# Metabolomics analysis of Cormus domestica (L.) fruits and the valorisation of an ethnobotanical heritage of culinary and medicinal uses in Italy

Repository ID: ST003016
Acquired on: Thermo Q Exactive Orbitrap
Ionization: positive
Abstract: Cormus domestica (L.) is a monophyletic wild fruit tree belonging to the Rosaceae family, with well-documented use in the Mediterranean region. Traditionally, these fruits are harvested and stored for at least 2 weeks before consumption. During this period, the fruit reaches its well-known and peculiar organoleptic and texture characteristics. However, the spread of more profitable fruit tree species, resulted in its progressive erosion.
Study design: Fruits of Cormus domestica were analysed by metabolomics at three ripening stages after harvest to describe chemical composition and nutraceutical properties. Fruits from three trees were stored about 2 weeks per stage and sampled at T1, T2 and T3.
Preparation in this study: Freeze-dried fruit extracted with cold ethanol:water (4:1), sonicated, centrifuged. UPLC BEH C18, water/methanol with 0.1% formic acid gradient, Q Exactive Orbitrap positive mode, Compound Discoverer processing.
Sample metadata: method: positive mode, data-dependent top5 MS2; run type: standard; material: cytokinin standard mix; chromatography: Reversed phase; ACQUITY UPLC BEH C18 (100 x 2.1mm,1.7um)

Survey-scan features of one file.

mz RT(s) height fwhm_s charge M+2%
145.9662 812 2.3e5 47 - -
151.9721 812 2.0e5 43 - -
179.1067 812 1.5e5 26 - -
139.0504 812 1.3e5 7 - -
173.0359 813 1.2e5 9 - -
178.9635 814 8.1e5 43 - -
151.9691 814 1.9e5 52 - -
112.9575 814 1.5e5 4 - -
188.0917 814 1.4e5 55 - -
165.9807 815 2.5e5 38 - -
241.9538 815 2.7e5 40 - -
175.0323 815 1.6e5 26 - -
113.0708 815 1.5e5 7 - -
229.0858 815 1.4e5 7 - -
207.0480 815 1.4e5 7 - -
191.0548 815 1.2e5 9 - -
102.9476 816 2.4e5 32 - -
261.9769 816 1.7e5 73 - -
153.0071 816 1.5e5 34 - -
98.9501 816 1.5e5 16 - -
133.9659 817 4.0e5 41 - -
242.8802 817 1.5e5 7 - -
141.0657 817 1.2e5 11 - -
209.9819 818 2.0e5 67 - -
133.0647 818 1.1e5 5 - -
269.2474 819 6.4e5 63 - -
139.9239 819 1.2e5 7 - -
194.9748 819 1.1e5 12 - -
297.2788 820 6.3e5 61 1 -
121.1010 821 1.4e5 7 - -
265.2525 824 1.0e5 6 - -
188.0078 824 1.6e5 50 - -
189.0048 825 1.6e5 43 - -
149.0596 826 1.2e5 7 - -
149.9403 827 1.3e5 8 - -
343.3390 828 1.6e5 92 - -
171.0623 829 1.3e5 7 - -
161.9727 830 3.2e5 48 - -
186.9580 830 2.1e5 38 - -
147.0440 831 1.3e5 44 - -
181.1222 831 1.1e5 7 - -
299.2945 832 9.4e5 59 1 -
131.9297 833 1.3e5 33 - -
127.0752 835 3.9e5 44 - -
239.1487 835 1.5e5 21 - -
120.1018 835 1.4e5 11 - -
139.0501 835 1.2e5 7 - -
136.1120 835 1.2e5 12 - -
171.1018 835 1.1e5 8 - -
88.9524 836 1.4e5 47 - -
141.0658 836 1.3e5 12 - -
98.9501 837 1.2e5 8 - -
135.1167 838 1.2e5 17 - -
188.9784 838 1.0e5 7 - -
155.9745 840 1.7e5 66 - -
113.0960 840 1.3e5 36 - -
149.0447 841 1.5e5 34 - -
133.0647 841 1.1e5 17 - -
86.0317 842 1.5e5 62 - -
191.0549 842 1.2e5 11 - -
256.2350 843 1.1e5 9 - -
73.0283 845 1.1e5 4 - -
181.1222 846 1.3e5 10 - -
160.0967 846 1.1e5 10 - -
89.1073 846 1.1e5 8 - -
187.9640 847 1.1e5 11 - -
160.9725 847 1.4e5 72 - -
141.0658 847 1.3e5 33 - -
117.1022 847 1.1e5 5 - -
222.9747 848 1.7e5 59 - -
139.9766 848 1.6e5 49 - -
228.2322 848 1.3e5 9 - -
233.9491 848 1.2e5 7 - -
152.9974 849 1.6e5 37 - -
125.9372 849 1.2e5 11 - -
159.1380 849 1.1e5 6 - -
185.9888 849 9.7e4 4 - -
116.9661 850 2.3e5 32 - -
183.0325 850 1.3e5 19 - -
189.0005 850 1.2e5 35 - -
125.9610 852 1.6e5 38 - -
105.9347 852 1.5e5 29 - -
117.9456 852 1.3e5 15 - -
84.0807 852 1.0e5 7 - -
135.9453 853 6.9e5 33 - -
125.0709 853 9.9e4 16 - -
153.9558 854 2.7e5 41 - -
107.0008 854 1.6e5 48 - -
106.0040 854 1.6e5 37 - -
150.9614 854 1.3e5 37 - -
119.0338 854 1.2e5 30 - -
143.9500 854 1.2e5 3 - -
157.0971 854 1.0e5 8 - -
215.9385 855 1.5e5 76 - -
158.9767 856 3.0e5 40 - -
107.9504 856 2.0e5 43 - -
151.0389 856 1.3e5 41 - -
121.1011 856 1.3e5 37 - -
116.9472 856 1.3e5 25 - -
155.1430 856 1.0e5 7 - -
243.2318 856 2.1e5 49 - -
120.0443 856 1.3e5 6 - -
123.9453 856 1.2e5 15 - -
171.0622 856 1.1e5 7 - -
270.9846 856 1.1e5 6 - -
272.2663 857 2.3e5 58 - -
265.2526 857 1.6e5 25 - -
245.9488 857 1.4e5 38 - -
256.2351 857 1.2e5 17 - -
187.9641 857 1.1e5 6 - -
103.0753 857 1.1e5 24 - -
298.2821 857 1.1e5 6 - -
97.0076 857 1.1e5 12 - -
173.9958 857 1.0e5 6 - -
163.9402 858 3.0e5 33 - -
173.9922 858 2.1e5 70 - -
134.9868 858 1.8e5 57 - -
143.9501 858 1.4e5 5 - -
155.0814 858 1.3e5 39 - -
123.0138 859 1.8e5 39 - -
145.1222 859 1.3e5 48 - -
98.0317 859 1.0e5 21 - -
100.0392 860 1.2e5 25 - -
186.9568 861 1.8e5 46 - -
136.1120 861 1.1e5 4 - -
151.9698 861 1.0e5 6 - -
176.9714 863 1.4e5 17 - -
324.2170 866 1.1e5 6 - -
135.1167 866 1.3e5 28 - -
133.9591 866 1.2e5 18 - -
153.9976 866 1.1e5 16 - -
299.2581 866 9.7e4 7 - -
205.0680 867 7.4e5 3 - -
112.9575 867 2.3e5 11 - -
139.5309 867 1.6e5 19 - -
171.1018 867 1.5e5 17 - -
117.9456 867 1.4e5 10 - -
135.9563 867 1.3e5 25 - -
155.0814 867 1.3e5 16 - -
112.0504 867 1.1e5 13 - -
80.9395 867 1.1e5 3 - -
131.9297 868 1.3e5 18 - -
122.9293 868 9.8e4 7 - -
187.9641 872 1.3e5 27 - -
206.9950 872 1.1e5 11 - -
181.1223 873 9.7e4 5 - -
133.0647 874 1.2e5 21 - -
120.1019 874 1.2e5 14 - -
174.0760 875 1.5e5 28 - -
170.9609 875 1.2e5 9 - -
191.9779 875 1.1e5 11 - -
147.0440 877 1.1e5 23 - -
256.2351 877 1.1e5 12 - -
154.0496 879 1.3e5 21 - -
120.1019 879 1.1e5 7 - -
170.1174 880 1.1e5 21 - -
112.0504 880 1.1e5 10 - -
171.1018 882 1.1e5 7 - -
139.5309 884 1.8e5 12 - -
179.1258 884 1.4e5 15 - -
150.9561 884 1.2e5 10 - -
140.0706 885 1.2e5 17 - -
123.0137 885 1.1e5 6 - -
251.1852 885 9.6e4 22 - -
269.2111 885 9.1e4 7 - -
201.1484 886 1.2e5 14 - -
145.9663 886 1.0e5 4 - -
128.1433 886 9.8e4 5 - -
166.0862 886 8.9e4 6 - -
133.9590 888 1.1e5 11 - -
86.0317 889 1.0e5 15 - -
209.9820 891 9.5e4 8 - -
153.0070 892 1.4e5 12 - -
70.0125 893 1.4e5 14 - -
146.1175 893 1.0e5 10 - -
